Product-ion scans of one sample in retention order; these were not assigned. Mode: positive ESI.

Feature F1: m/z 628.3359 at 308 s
m/z: 135.045 136.074 138.095 138.131 139.135 142.076 151.128 166.121 189.150 222.867 237.100 239.214 251.213 296.886 318.089 330.118 331.115 343.104 357.223 399.237 399.839 458.301 459.309 488.119 500.135 510.250 566.297 626.291
abundance: 1.000 0.285 0.209 0.186 0.232 0.175 0.198 0.232 0.179 0.243 0.179 0.323 0.236 0.186 0.194 0.338 0.316 0.312 0.452 0.316 0.243 0.251 0.278 0.205 0.179 0.186 0.202 0.194

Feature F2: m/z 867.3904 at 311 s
m/z: 159.924 163.940 263.102 272.939 292.179 316.659 318.021 398.328 420.315 447.004 448.031 453.168 454.172 454.402 455.167 456.173 459.073 541.135 565.838 571.866 632.131 676.742 731.756
abundance: 0.047 0.049 0.044 0.047 0.045 0.049 0.057 0.049 0.043 0.054 0.060 1.000 0.268 0.053 0.196 0.069 0.045 0.047 0.043 0.049 0.046 0.044 0.045

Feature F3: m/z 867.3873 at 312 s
m/z: 330.134 341.094 363.695 377.082 391.104 391.139 406.404 437.194 438.186 451.784 453.167 454.170 455.163 456.977 458.186 468.183 531.272 654.076 665.620 829.632
abundance: 0.059 0.055 0.056 0.051 0.052 0.040 0.065 0.041 0.072 0.057 1.000 0.320 0.196 0.052 0.047 0.046 0.052 0.049 0.040 0.046

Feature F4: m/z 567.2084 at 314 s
m/z: 295.093 296.096 297.089 330.115
abundance: 1.000 0.158 0.287 0.090

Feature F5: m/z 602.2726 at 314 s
m/z: 87.927 158.836 162.887 181.137 199.090 205.108 209.130 211.139 223.090 232.941 251.940 261.236 270.141 277.060 278.066 279.077 282.892 291.172 294.083 295.071 315.106 346.117 348.823 364.123 374.105 376.050 520.052 557.367
abundance: 0.085 0.085 0.117 0.117 0.078 0.080 0.108 0.162 0.095 0.076 0.074 0.086 0.083 1.000 0.195 0.135 0.081 0.078 0.189 0.269 0.102 0.103 0.080 0.083 0.144 0.090 0.090 0.080

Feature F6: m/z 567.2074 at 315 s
m/z: 295.094 296.096 297.090
abundance: 1.000 0.148 0.214

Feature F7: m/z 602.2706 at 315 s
m/z: 101.140 126.917 153.138 181.132 192.772 202.058 211.145 214.057 220.059 224.087 235.093 237.129 240.893 251.079 259.060 268.108 271.074 277.058 283.234 291.167 292.203 294.088 295.074 320.888 347.106 349.024 366.140 498.498
abundance: 0.124 0.112 0.110 0.351 0.153 0.115 0.214 0.101 0.135 0.112 0.108 0.108 0.112 0.117 0.112 0.101 0.101 1.000 0.110 0.189 0.142 0.312 0.418 0.117 0.193 0.121 0.101 0.101

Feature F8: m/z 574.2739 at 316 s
m/z: 94.016 95.942 101.942 180.044 209.104 211.147 212.035 213.141 220.104 221.110 223.086 225.068 249.065 250.073 265.070 266.090 267.093 281.151 291.162 297.091 297.919 298.094 299.119 323.890 346.114 346.123 347.151 369.028
abundance: 0.142 0.128 0.161 0.156 0.125 0.367 0.186 0.131 0.136 0.150 0.331 0.197 1.000 0.292 0.169 0.381 0.208 0.144 0.125 0.692 0.133 0.200 0.167 0.147 0.167 0.208 0.139 0.131

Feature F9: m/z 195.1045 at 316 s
m/z: 69.952 91.058 93.041 95.048 109.024 115.055 121.027 121.045 121.060 121.995 122.034 125.018 133.091 135.068 139.036 139.057 149.062 156.965 161.053 165.071 167.072 168.064 170.968 175.073 177.083
abundance: 0.602 0.613 0.624 1.000 0.301 0.505 0.828 0.441 0.452 0.323 0.484 0.387 0.290 0.667 0.473 0.559 0.731 0.344 0.581 0.645 0.365 0.419 0.419 0.505 0.312

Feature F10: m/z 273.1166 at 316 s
m/z: 81.981 100.990 102.987 103.893 107.034 108.056 116.003 117.997 121.051 129.022 130.026 131.019 135.068 136.071 137.079 138.089 143.010 144.033 157.027 171.041 173.042 189.059 199.039 201.038 217.044 219.044 232.073 241.082
abundance: 0.045 0.419 0.132 0.050 0.046 0.056 0.057 0.070 0.135 1.000 0.066 0.326 0.073 0.103 0.067 0.050 0.108 0.089 0.124 0.159 0.089 0.061 0.513 0.130 0.080 0.093 0.052 0.127

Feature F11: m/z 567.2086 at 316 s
m/z: 75.043 106.138 138.141 154.069 181.132 198.053 209.170 226.956 243.073 250.184 279.079 286.115 295.093 296.110 296.989 297.088 298.088 312.107 330.113 336.139 357.222 360.918 382.107 443.062 452.385 467.232 491.149 564.374
abundance: 0.100 0.093 0.116 0.149 0.100 0.121 0.113 0.098 0.108 0.190 0.103 0.095 1.000 0.380 0.098 0.532 0.105 0.098 0.113 0.116 0.095 0.129 0.118 0.113 0.108 0.108 0.113 0.249

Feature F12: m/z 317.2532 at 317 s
m/z: 93.069 97.065 107.088 109.065 109.084 110.067 112.947 114.925 119.085 121.086 122.109 133.102 141.071 175.108 175.151 177.127 185.133 189.131 189.162 190.167 196.072 202.166 213.164 223.081 242.193 251.120 260.144 281.218
abundance: 0.365 0.631 0.156 1.000 0.152 0.167 0.170 0.202 0.354 0.181 0.188 0.181 0.195 0.160 0.181 0.323 0.160 0.227 0.170 0.160 0.181 0.163 0.255 0.181 0.156 0.170 0.177 0.266

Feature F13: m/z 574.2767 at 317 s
m/z: 107.032 116.965 123.083 124.996 153.139 180.131 193.159 207.091 209.133 221.106 224.090 249.066 263.088 265.097 266.096 266.133 267.101 291.166 295.085 297.878 298.092 318.852 324.915 346.110 347.160 348.129 455.205 457.190
abundance: 0.258 0.252 0.361 0.297 0.374 0.329 0.374 0.297 0.342 0.310 0.368 1.000 0.316 0.258 0.271 0.316 0.348 0.290 0.290 0.329 0.277 0.277 0.277 0.264 0.271 0.252 0.400 0.335

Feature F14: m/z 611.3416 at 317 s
m/z: 107.036 178.062 195.070 205.072 209.018 222.122 249.064 251.050 266.107 282.129 288.030 291.150 295.094 296.097 297.089 304.106 305.108 306.129 319.158 380.033 401.114 412.231 426.212 468.886 476.054 528.167 557.320 569.162
abundance: 0.213 0.197 0.235 0.284 0.197 0.240 0.235 0.224 0.240 0.224 0.251 0.202 0.885 0.377 0.306 1.000 0.584 0.208 0.197 0.240 0.219 0.202 0.224 0.273 0.246 0.213 0.229 0.208

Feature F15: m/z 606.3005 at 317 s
m/z: 61.955 116.106 133.055 152.032 208.095 209.133 222.081 225.064 233.297 238.078 249.071 251.075 252.114 268.102 277.074 289.183 291.159 291.218 295.095 296.096 300.081 338.317 360.253 370.062 419.973 543.216 550.215 594.110
abundance: 0.622 0.505 0.427 0.437 0.437 0.466 0.796 0.447 0.437 0.437 0.476 0.622 0.437 0.883 0.573 0.505 1.000 0.524 0.864 0.456 0.476 0.573 0.524 0.612 0.456 0.485 0.505 0.505

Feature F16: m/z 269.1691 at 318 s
m/z: 50.907 95.085 97.043 97.065 107.051 108.051 109.101 115.088 125.074 136.893 139.055 141.088 149.046 150.932 156.074 167.094 183.953 187.157 195.089 195.139 198.083 200.097 211.085 213.057 214.940 223.111 226.108 237.135
abundance: 0.331 0.685 0.377 0.354 0.415 0.323 0.508 0.746 0.338 0.516 0.354 0.346 0.346 0.331 0.338 0.385 0.400 0.408 0.600 0.415 0.354 0.354 1.000 0.354 0.331 0.392 0.400 0.346

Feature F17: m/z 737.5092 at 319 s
m/z: 211.142 218.951 263.755 287.156 291.167 293.979 394.156 402.166 413.359 420.340 426.849 458.186 468.184 475.082 486.169 514.791 535.124 544.915 603.437 637.316 661.790 691.484 693.948 709.229 723.714 730.540 732.629 737.501
abundance: 0.099 0.076 0.076 0.078 0.081 0.094 0.136 0.107 0.084 0.112 0.097 0.086 0.097 0.102 0.099 0.099 0.086 0.107 0.084 0.084 0.099 0.117 0.117 0.086 0.078 0.115 0.107 1.000

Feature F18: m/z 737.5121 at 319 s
m/z: 169.064 316.065 325.206 328.848 331.213 341.395 342.839 345.131 349.884 351.901 400.050 415.165 437.199 456.777 471.414 507.591 510.879 519.552 523.785 539.719 550.766 566.581 568.145 623.111 632.466 667.279 693.112 719.805
abundance: 0.492 0.508 0.555 0.492 0.587 0.698 0.666 1.000 0.825 0.603 0.666 0.571 0.666 0.730 0.635 0.587 0.619 0.873 0.635 0.587 0.603 0.508 0.666 0.524 0.492 0.682 0.682 0.539

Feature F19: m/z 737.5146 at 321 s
m/z: 142.066 193.918 234.048 292.166 353.897 368.005 400.827 416.160 416.972 434.884 446.945 496.794 514.204 518.868 532.728 537.142 547.213 565.099 582.861 584.125 590.192 603.402 615.805 623.216 647.450 651.290 678.519 701.000
abundance: 0.673 0.982 0.745 0.855 0.727 0.745 0.891 0.800 0.855 0.800 0.819 0.691 0.618 0.673 0.655 0.618 0.655 0.673 0.909 0.691 0.745 0.782 0.964 0.709 0.637 0.745 1.000 0.745

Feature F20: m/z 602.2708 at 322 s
m/z: 105.071 132.085 181.065 181.139 182.139 202.013 209.133 211.142 212.137 233.214 252.746 275.191 276.981 277.062 278.067 291.160 292.175 294.086 295.068 296.075 305.090 323.224 330.912 347.119 360.922 369.877 420.850 529.182
abundance: 0.196 0.148 0.148 0.320 0.344 0.184 0.188 0.184 0.192 0.212 0.284 0.208 0.244 1.000 0.300 0.156 0.176 0.240 0.672 0.240 0.204 0.180 0.176 0.220 0.148 0.160 0.220 0.180

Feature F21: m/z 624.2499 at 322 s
m/z: 63.081 171.060 179.070 211.141 233.050 251.867 263.186 279.225 281.879 282.939 291.178 294.077 316.069 317.068 319.364 322.062 326.147 331.176 396.089 408.421 427.676 437.173 438.198 440.138 449.705 559.163 621.417 622.431
abundance: 0.311 0.175 0.193 0.156 0.231 0.236 0.156 0.208 0.212 0.179 0.236 0.226 1.000 0.292 0.165 0.236 0.175 0.193 0.203 0.231 0.217 0.184 0.170 0.179 0.175 0.160 0.420 0.189

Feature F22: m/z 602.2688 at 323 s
m/z: 110.061 117.088 124.036 143.874 181.134 201.069 207.091 209.128 211.143 221.111 226.905 249.120 263.189 277.061 278.070 279.070 291.169 294.073 295.069 295.111 303.136 326.873 347.115 374.103 424.856 437.215 473.187 548.213
abundance: 0.170 0.197 0.159 0.159 0.186 0.193 0.159 0.258 0.436 0.186 0.167 0.163 0.159 1.000 0.178 0.178 0.174 0.167 0.583 0.284 0.170 0.227 0.208 0.167 0.242 0.189 0.174 0.186

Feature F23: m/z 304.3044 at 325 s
m/z: 75.903 91.055 92.095 105.067 105.974 119.082 129.031 136.083 158.094 160.112 163.139 171.096 174.129 181.950 189.054 189.155 191.930 212.236 213.245 214.803 237.066 242.115 260.124 262.180 271.140 286.253 302.201 302.288
abundance: 0.162 0.792 0.238 0.181 0.143 0.185 0.140 0.196 0.158 0.128 0.125 0.193 0.140 0.158 0.177 0.147 0.136 1.000 0.151 0.106 0.158 0.170 0.106 0.143 0.128 0.132 0.193 0.128

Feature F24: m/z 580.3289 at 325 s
m/z: 114.033 134.888 138.131 146.901 150.129 152.069 166.119 171.067 192.081 194.151 228.118 237.201 249.190 250.196 251.208 264.058 267.068 272.899 301.897 331.213 341.171 342.102 346.134 461.224 506.323 508.309 577.209 577.415
abundance: 0.419 0.376 0.410 0.385 0.461 0.385 1.000 0.359 0.632 0.444 0.376 0.410 0.359 0.385 0.983 0.376 0.367 0.427 0.427 0.359 0.470 0.427 0.359 0.470 0.359 0.461 0.410 0.427

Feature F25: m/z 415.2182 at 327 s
m/z: 48.020 77.980 91.053 103.053 104.936 105.069 115.053 119.084 126.151 133.065 133.859 134.071 178.035 178.075 187.070 200.148 207.025 235.814 256.166 256.886 258.890 260.828 263.131 279.911 284.948 303.053 350.864 371.050
abundance: 0.264 0.264 0.270 0.325 0.368 0.319 0.264 0.589 0.288 1.000 0.270 0.245 0.258 0.233 0.276 0.221 0.239 0.264 0.264 0.264 0.270 0.288 0.331 0.307 0.258 0.215 0.221 0.233

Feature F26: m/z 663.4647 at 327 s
m/z: 97.020 107.975 121.025 263.125 287.122 288.926 307.106 307.148 324.184 327.086 341.230 345.886 347.164 383.151 410.841 412.243 438.200 439.197 440.455 469.218 495.216 496.277 537.216 537.387 551.316 552.355 582.116 627.756
abundance: 0.371 0.298 0.403 0.427 0.387 0.290 0.242 0.298 0.347 0.250 0.298 0.427 0.258 0.564 0.331 0.250 0.323 1.000 0.282 0.274 0.266 0.339 0.282 0.395 0.791 0.266 0.290 0.347

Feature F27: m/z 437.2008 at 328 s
m/z: 105.069 108.089 111.049 119.088 133.067 134.064 190.925 195.078 207.048 208.006 211.141 211.169 216.938 233.181 243.076 252.139 267.039 285.102 303.101 308.077 314.859 328.873 346.989 355.104 357.188 375.892 377.708 428.013
abundance: 0.400 0.500 0.390 0.430 1.000 0.510 0.580 0.360 0.410 0.520 0.420 0.450 0.530 0.370 0.440 0.420 0.420 0.520 0.370 0.370 0.410 0.510 0.450 0.410 0.400 0.410 0.400 0.430

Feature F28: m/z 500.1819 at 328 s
m/z: 75.915 93.008 99.949 100.072 100.112 101.117 120.898 127.081 139.006 142.159 143.162 144.168 172.076 214.911 222.941 225.047 239.176 241.159 243.045 284.975 321.063 328.029 328.985 329.997 366.212 403.245 482.157 485.195
abundance: 0.044 0.078 0.059 0.050 0.452 0.057 0.052 0.054 0.051 1.000 0.091 0.050 0.044 0.057 0.052 0.074 0.051 0.048 0.062 0.056 0.054 0.051 0.078 0.047 0.059 0.045 0.104 0.045

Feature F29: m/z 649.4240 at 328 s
m/z: 67.015 135.078 197.076 211.146 268.938 288.906 314.866 329.191 411.257 420.911 425.242 436.791 437.178 438.186 451.357 466.879 493.998 499.174 508.838 521.019 534.346 561.377 570.681 583.105 603.402 645.213 647.419 649.421
abundance: 0.212 0.182 0.197 0.131 0.258 0.202 0.227 0.146 0.268 0.237 0.136 0.202 0.212 0.247 0.187 0.177 0.182 0.222 0.136 0.288 0.202 0.162 0.172 0.157 0.293 0.146 0.227 1.000

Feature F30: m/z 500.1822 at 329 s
m/z: 68.973 74.921 81.950 99.945 100.112 101.114 109.984 111.074 141.130 142.160 143.164 169.126 180.990 189.029 228.046 272.193 280.014 283.063 284.085 286.947 305.062 318.035 337.092 410.148 457.130 472.997 484.130 497.286
abundance: 0.073 0.077 0.087 0.074 0.678 0.094 0.067 0.055 0.061 1.000 0.162 0.068 0.065 0.068 0.064 0.057 0.056 0.078 0.077 0.057 0.059 0.068 0.065 0.089 0.061 0.065 0.059 0.061

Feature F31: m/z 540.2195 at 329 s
m/z: 100.990 120.092 129.022 131.018 136.883 143.035 150.061 154.138 170.994 171.038 189.052 199.038 200.038 201.035 217.047 241.084 242.087 243.084 259.093 283.093 300.132 301.143 302.129 335.154 404.156 453.953 457.151 482.170
abundance: 0.111 0.128 0.146 0.111 0.134 0.126 0.123 0.111 0.171 0.207 0.128 0.426 0.264 0.118 0.123 1.000 0.388 0.474 0.181 0.118 0.632 0.123 0.118 0.126 0.144 0.164 0.123 0.113

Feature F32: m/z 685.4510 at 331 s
m/z: 185.137 249.061 259.172 279.947 293.075 298.036 346.112 353.147 354.098 355.100 356.078 374.108 406.797 417.143 417.952 435.175 452.974 460.848 468.761 472.245 528.720 611.107 654.061 674.765 678.218 682.423 682.464 682.704
abundance: 0.230 0.223 0.304 0.230 0.243 0.243 0.263 0.230 1.000 0.263 0.250 0.196 0.277 0.223 0.412 0.297 0.250 0.203 0.196 0.236 0.209 0.318 0.243 0.209 0.216 0.250 0.270 0.209

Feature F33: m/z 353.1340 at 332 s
m/z: 94.034 105.060 106.063 108.048 118.064 119.073 121.051 130.067 132.079 140.092 146.095 148.078 158.976 159.074 160.084 160.974 161.082 162.091 169.080 172.078 174.095 175.095 176.072 189.078 203.092 205.109 256.005 339.160
abundance: 0.319 0.300 0.544 0.500 0.403 0.466 0.291 0.328 0.491 0.331 0.312 0.325 0.553 0.303 0.288 0.944 0.288 0.294 0.547 0.334 0.753 0.609 0.344 1.000 0.853 0.494 0.297 0.294

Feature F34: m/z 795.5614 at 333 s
m/z: 154.088 211.147 240.860 251.107 273.047 275.024 343.119 356.888 394.832 413.262 414.894 415.267 416.802 423.914 458.174 497.171 531.185 533.105 562.807 633.879 637.929 661.462 681.726 687.434 688.342 699.783 727.220 738.935
abundance: 0.885 0.866 0.770 0.654 0.712 0.616 0.770 0.827 0.539 0.519 0.731 1.000 0.692 0.962 0.770 0.673 0.885 0.827 0.577 0.827 0.692 0.846 0.616 0.635 0.596 0.866 0.712 0.558

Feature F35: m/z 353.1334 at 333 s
m/z: 106.064 117.058 118.064 119.072 120.044 121.052 121.086 130.066 132.078 134.062 144.079 146.064 146.098 147.084 158.977 159.979 160.974 169.078 174.065 175.094 176.073 188.072 189.077 203.094 205.109 215.093 256.002 258.002
abundance: 0.208 0.208 0.443 0.399 0.284 0.399 0.278 0.322 0.580 0.248 0.406 0.218 0.240 0.212 1.000 0.314 0.517 0.502 0.287 0.360 0.207 0.358 0.665 0.709 0.291 0.435 0.310 0.301

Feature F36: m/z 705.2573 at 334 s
m/z: 132.988 145.092 174.093 189.084 215.098 233.072 255.968 256.012 257.997 259.188 266.233 299.175 343.159 348.181 349.192 359.170 364.181 392.207 393.212 394.199 404.235 415.227 416.265 432.245 434.254 442.287 450.250 705.252
abundance: 0.254 0.254 0.600 0.281 0.276 0.265 0.254 0.324 0.260 0.286 0.270 0.254 0.265 0.389 0.270 0.265 0.260 1.000 0.308 0.281 0.330 0.260 0.260 0.632 0.335 0.265 0.411 0.805

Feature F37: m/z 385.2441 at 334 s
m/z: 97.063 119.091 149.116 161.089 171.091 171.114 173.098 180.001 180.982 183.114 186.105 189.130 197.129 199.149 207.126 209.128 210.131 211.149 223.154 224.156 225.162 233.129 249.165 253.155 264.185 267.169 283.203 288.297
abundance: 0.201 0.173 0.208 0.194 0.173 0.314 0.173 0.180 0.184 0.184 0.177 0.173 0.180 0.177 0.191 0.505 0.184 0.226 0.406 1.000 0.283 0.177 0.184 0.180 0.191 0.618 0.177 0.173

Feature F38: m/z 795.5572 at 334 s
m/z: 158.961 164.093 188.136 283.056 283.126 288.994 306.113 393.051 393.204 413.258 414.233 416.168 427.886 454.988 458.429 460.191 472.400 501.859 529.146 583.832 596.781 605.036 643.027 708.683 718.892 758.222 791.774 792.502
abundance: 0.318 0.273 0.236 0.218 0.291 0.327 0.345 0.345 0.264 1.000 0.245 0.400 0.245 0.273 0.218 0.409 0.364 0.318 0.327 0.245 0.227 0.364 0.255 0.227 0.409 0.309 0.300 0.345

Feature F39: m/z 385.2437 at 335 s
m/z: 73.942 77.896 87.927 90.079 95.098 117.047 161.089 175.114 183.118 184.113 200.162 209.132 210.133 211.145 220.115 223.124 223.148 224.155 225.158 234.145 249.164 252.133 263.141 267.177 282.192 303.774 305.114 314.213
abundance: 0.233 0.251 0.283 0.237 0.265 0.269 0.256 0.247 0.370 0.251 0.237 1.000 0.461 0.356 0.329 0.311 0.566 0.667 0.388 0.237 0.320 0.247 0.292 0.895 0.516 0.256 0.265 0.265

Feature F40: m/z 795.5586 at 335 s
m/z: 277.979 284.840 311.120 336.825 347.205 361.830 385.167 407.215 408.304 422.260 425.678 426.972 436.313 447.829 483.832 531.075 557.042 568.297 608.821 618.688 625.021 673.690 690.003 744.490 755.424 791.908 792.704 793.836
abundance: 0.443 0.459 0.639 0.738 0.574 0.524 0.656 0.492 0.656 0.606 0.475 0.770 1.000 0.574 0.557 0.524 0.606 0.639 0.590 0.508 0.508 0.475 0.721 0.459 0.443 0.492 0.475 0.459

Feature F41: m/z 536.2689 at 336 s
m/z: 46.917 83.930 97.104 98.066 123.070 125.071 135.070 140.110 141.069 152.084 157.132 167.093 171.041 178.096 195.088 196.098 199.033 200.052 209.142 210.153 237.133 237.176 238.136 241.082 243.080 274.905 300.146 321.919
abundance: 0.111 0.104 0.115 0.109 0.111 0.172 0.170 0.181 0.096 0.179 0.094 0.272 0.091 0.091 0.536 0.125 0.113 0.094 0.164 0.096 1.000 0.128 0.325 0.119 0.234 0.104 0.091 0.096

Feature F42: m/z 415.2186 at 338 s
m/z: 61.015 92.062 99.043 103.059 105.067 106.079 113.059 114.060 123.085 131.065 133.065 133.986 134.066 135.066 157.102 159.099 169.105 173.128 212.909 276.862 297.010 297.195 311.067 323.103 334.288 350.033 401.102 412.316
abundance: 0.214 0.151 0.184 0.166 0.114 0.177 0.136 0.170 0.162 0.114 1.000 0.155 0.199 0.122 0.085 0.133 0.229 0.192 0.151 0.140 0.155 0.148 0.048 0.225 0.136 0.148 0.125 0.192

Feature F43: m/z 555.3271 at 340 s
m/z: 167.198 176.906 177.036 179.950 186.167 194.015 215.089 229.142 233.089 238.143 245.010 258.180 268.097 272.121 279.089 289.152 289.959 290.161 291.952 307.161 318.014 322.052 326.144 338.838 411.226 464.303 476.011 487.513
abundance: 0.149 0.136 0.132 0.174 0.166 0.170 0.162 0.217 0.170 0.157 0.192 0.136 0.264 0.166 0.213 1.000 0.132 0.166 0.200 0.306 0.179 0.162 0.196 0.145 0.187 0.136 0.128 0.145

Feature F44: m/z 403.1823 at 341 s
m/z: 91.057 103.061 105.028 107.052 111.043 133.073 135.082 137.056 149.070 150.073 151.074 152.077 153.056 161.069 163.075 175.074 177.086 179.041 181.052 183.066 193.129 195.100 214.891 217.032 244.926 251.963 361.149 386.243
abundance: 0.418 0.321 0.328 0.478 0.321 0.418 0.634 0.328 0.351 0.388 0.955 0.343 0.455 0.358 1.000 0.358 0.343 0.336 0.798 0.351 0.343 0.985 0.470 0.366 0.328 0.343 0.351 0.351

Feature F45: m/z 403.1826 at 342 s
m/z: 63.026 72.939 110.035 120.085 121.027 123.081 133.066 135.046 150.093 151.079 161.063 164.068 165.097 177.097 178.094 181.048 195.097 236.114 252.168 252.921 279.112 283.194 283.267 284.268 285.274 289.089 319.083 356.012
abundance: 0.241 0.282 0.231 0.190 0.246 0.226 0.236 0.200 0.195 0.323 0.226 0.231 0.236 0.231 0.236 0.487 0.246 0.251 0.205 0.231 0.215 0.205 1.000 0.338 0.200 0.190 0.215 0.328

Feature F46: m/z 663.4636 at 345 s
m/z: 193.971 241.079 251.044 252.959 314.884 335.093 347.884 360.329 380.871 383.141 384.135 385.824 414.959 434.835 439.207 440.204 483.028 493.141 495.268 496.266 497.260 502.172 551.322 552.328 553.306 572.214 607.397 608.410
abundance: 0.403 0.353 0.378 0.395 0.311 0.328 0.336 0.336 0.361 0.731 0.311 0.437 0.328 0.319 0.555 0.403 0.319 0.353 0.908 1.000 0.319 0.513 0.840 0.966 0.790 0.336 0.597 0.319

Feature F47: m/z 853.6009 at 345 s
m/z: 108.981 134.078 213.112 220.748 311.345 329.260 332.112 343.861 429.828 447.842 465.217 471.113 504.869 535.216 541.437 548.718 552.753 559.178 563.956 571.106 616.142 623.798 635.735 656.726 673.025 714.785 808.008 853.595
abundance: 0.303 0.248 0.372 0.228 0.297 0.262 0.310 0.352 0.262 0.290 0.276 0.276 0.290 0.241 0.269 0.303 0.276 0.262 0.262 0.241 0.241 0.234 0.276 0.241 0.290 0.262 0.455 1.000

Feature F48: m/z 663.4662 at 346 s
m/z: 172.853 193.043 256.010 307.116 315.174 326.917 327.082 327.090 366.837 383.141 386.168 390.305 421.700 439.199 440.204 443.032 480.210 495.265 496.272 497.002 517.079 549.207 551.325 551.383 552.331 607.402 608.392 663.471
abundance: 0.196 0.179 0.183 0.384 0.371 0.170 0.219 0.188 0.179 0.317 0.196 0.179 0.205 0.621 0.322 0.196 0.201 1.000 0.290 0.232 0.188 0.201 0.322 0.201 0.460 0.384 0.183 0.205

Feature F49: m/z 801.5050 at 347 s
m/z: 171.062 230.125 299.919 302.790 322.252 350.227 351.255 370.146 404.797 406.794 408.184 413.995 421.214 431.153 462.234 463.244 494.282 512.757 525.294 534.991 563.535 571.167 657.609 683.750 695.573 710.061 779.674 801.500
abundance: 0.227 0.173 0.186 0.123 0.214 0.241 0.136 0.146 0.141 0.146 0.177 0.150 0.136 0.182 0.191 0.118 0.173 0.127 0.223 0.141 0.136 0.141 0.186 0.123 0.295 0.155 0.136 1.000

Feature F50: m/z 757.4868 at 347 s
m/z: 107.963 142.066 155.091 251.925 259.114 262.096 270.203 279.089 288.919 317.212 343.171 353.145 372.155 407.183 410.132 419.223 436.837 443.028 471.912 479.783 482.477 542.757 585.709 605.179 686.548 705.344 754.074 754.492
abundance: 0.540 0.700 0.960 0.800 0.980 0.580 0.600 0.700 0.580 0.660 0.740 0.600 0.660 0.540 0.600 0.680 0.821 0.780 0.620 0.800 1.000 0.680 0.720 0.620 0.800 0.700 0.540 0.620

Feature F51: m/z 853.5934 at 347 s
m/z: 196.097 218.915 242.038 298.882 329.903 330.916 347.083 360.136 361.195 407.187 408.192 426.948 436.318 588.274 594.149 601.732 633.719 641.937 651.056 676.349 685.411 695.436 707.449 717.799 771.548 808.010 808.880 853.592
abundance: 0.223 0.167 0.163 0.191 0.181 0.172 0.205 0.181 0.200 0.167 0.200 0.223 0.149 0.144 0.181 0.177 0.186 0.172 0.153 0.242 0.140 0.177 0.158 0.209 0.177 0.302 0.191 1.000

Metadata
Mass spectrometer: maXis
Run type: standard
Extract: methanol
Dose: 10 µM
Dataset: NIH Pharmacologically Active Library
